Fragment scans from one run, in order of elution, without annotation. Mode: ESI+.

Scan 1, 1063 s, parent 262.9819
{82.999, 18}
{101.009, 29}
{101.950, 13}
{104.992, 72}
{142.977, 7}
{143.020, 19}
{143.035, 6}
{143.055, 37}
{161.065, 6}
{162.006, 12}
{180.976, 8}
{203.077, 19}
{203.113, 23}
{262.981, 100}

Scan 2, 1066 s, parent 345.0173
{104.993, 22}
{138.968, 3}
{180.980, 9}
{181.014, 35}
{196.965, 2}
{199.026, 8}
{225.004, 9}
{241.073, 6}
{243.015, 2}
{262.980, 100}
{263.015, 5}
{284.964, 2}
{285.062, 4}
{328.083, 11}

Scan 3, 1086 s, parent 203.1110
{82.999, 93}
{101.009, 100}
{101.973, 8}
{102.968, 8}
{111.003, 9}
{119.019, 6}
{125.071, 7}
{143.019, 22}
{143.055, 74}
{155.080, 8}
{161.064, 16}
{167.080, 16}
{185.093, 9}
{203.110, 21}

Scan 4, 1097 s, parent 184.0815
{82.998, 100}
{101.009, 48}
{111.005, 9}
{119.021, 9}
{124.024, 34}
{125.107, 7}
{142.033, 7}
{143.014, 5}
{143.055, 53}
{161.064, 8}
{184.080, 17}

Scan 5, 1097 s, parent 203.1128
{82.999, 79}
{98.979, 10}
{101.007, 100}
{101.973, 3}
{102.972, 6}
{111.006, 18}
{119.021, 5}
{143.021, 33}
{143.055, 61}
{161.031, 4}
{161.065, 25}
{167.081, 22}
{185.097, 15}
{203.116, 2}

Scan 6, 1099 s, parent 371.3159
{59.063, 100}
{116.967, 22}
{148.889, 10}
{195.037, 58}
{232.980, 52}
{251.003, 8}
{268.848, 17}
{268.947, 14}
{293.002, 58}
{310.991, 15}
{311.015, 15}
{311.037, 12}
{328.998, 24}
{353.047, 25}

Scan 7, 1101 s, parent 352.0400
{98.977, 2}
{146.873, 19}
{148.890, 25}
{232.982, 100}
{250.998, 18}
{274.938, 6}
{292.016, 6}
{293.006, 69}
{311.009, 5}
{311.021, 8}
{335.183, 3}
{335.242, 2}
{352.045, 14}

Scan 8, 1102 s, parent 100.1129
{53.042, 3}
{55.057, 100}
{83.087, 73}
{100.113, 59}

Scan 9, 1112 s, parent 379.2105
{98.975, 3}
{154.933, 9}
{172.943, 7}
{196.944, 12}
{198.958, 3}
{214.953, 100}
{232.965, 8}
{256.965, 24}
{256.998, 15}
{257.968, 4}
{258.960, 39}
{275.013, 5}
{276.974, 6}
{319.002, 11}

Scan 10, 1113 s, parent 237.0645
{88.938, 6}
{98.976, 23}
{114.953, 4}
{116.968, 100}
{134.978, 9}
{152.989, 3}
{158.996, 12}
{159.033, 6}
{195.035, 97}

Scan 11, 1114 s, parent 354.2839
{59.051, 37}
{103.074, 100}
{119.079, 21}
{146.872, 43}
{148.885, 52}
{175.132, 53}
{195.920, 22}
{232.980, 88}
{233.984, 75}
{271.941, 29}
{271.961, 18}
{292.998, 35}
{294.009, 86}
{312.998, 20}

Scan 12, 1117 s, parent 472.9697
{195.033, 81}
{214.958, 29}
{256.967, 45}
{262.849, 28}
{279.089, 45}
{293.009, 47}
{306.875, 37}
{350.946, 42}
{386.904, 40}
{390.972, 100}
{412.884, 59}
{414.958, 89}
{428.900, 32}
{454.896, 37}

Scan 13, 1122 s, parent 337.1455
{59.063, 11}
{98.977, 11}
{174.932, 7}
{195.035, 2}
{201.047, 9}
{214.953, 9}
{216.949, 100}
{234.961, 5}
{256.964, 39}
{277.003, 4}
{277.023, 12}
{279.093, 45}
{295.033, 6}
{337.145, 17}

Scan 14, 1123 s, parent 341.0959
{59.062, 4}
{98.977, 7}
{158.909, 5}
{158.998, 7}
{214.954, 17}
{219.021, 8}
{220.941, 7}
{221.022, 6}
{229.039, 5}
{236.937, 6}
{259.066, 4}
{280.922, 7}
{296.957, 16}
{341.096, 100}

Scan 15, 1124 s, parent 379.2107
{149.022, 4}
{154.933, 10}
{172.943, 8}
{196.943, 12}
{214.954, 100}
{232.963, 7}
{256.965, 23}
{256.999, 12}
{257.967, 4}
{258.961, 31}
{260.959, 3}
{275.011, 9}
{280.094, 3}
{319.000, 7}

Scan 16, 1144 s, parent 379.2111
{149.023, 5}
{154.932, 9}
{172.944, 7}
{196.944, 11}
{214.954, 100}
{232.965, 7}
{256.965, 21}
{257.001, 13}
{257.968, 3}
{258.962, 32}
{275.011, 7}
{276.970, 5}
{280.097, 3}
{318.996, 11}

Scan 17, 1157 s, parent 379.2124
{149.022, 5}
{154.933, 10}
{172.943, 8}
{196.943, 13}
{214.954, 100}
{232.965, 8}
{256.965, 21}
{256.999, 14}
{257.970, 3}
{258.961, 31}
{275.013, 7}
{276.973, 3}
{280.097, 4}
{319.000, 8}

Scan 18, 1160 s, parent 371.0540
{59.063, 90}
{116.969, 46}
{129.054, 13}
{195.035, 80}
{232.979, 12}
{250.989, 14}
{268.263, 36}
{268.954, 26}
{293.003, 33}
{311.001, 16}
{329.004, 26}
{353.043, 18}
{354.352, 15}
{371.056, 100}

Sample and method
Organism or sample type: Homo sapiens
Clinical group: treatment-resistant depression
Treatment: electroconvulsive therapy
Method: QTOF positive mode
Time: about 3 weeks, before tenth ECT
Material: blood plasma
Title: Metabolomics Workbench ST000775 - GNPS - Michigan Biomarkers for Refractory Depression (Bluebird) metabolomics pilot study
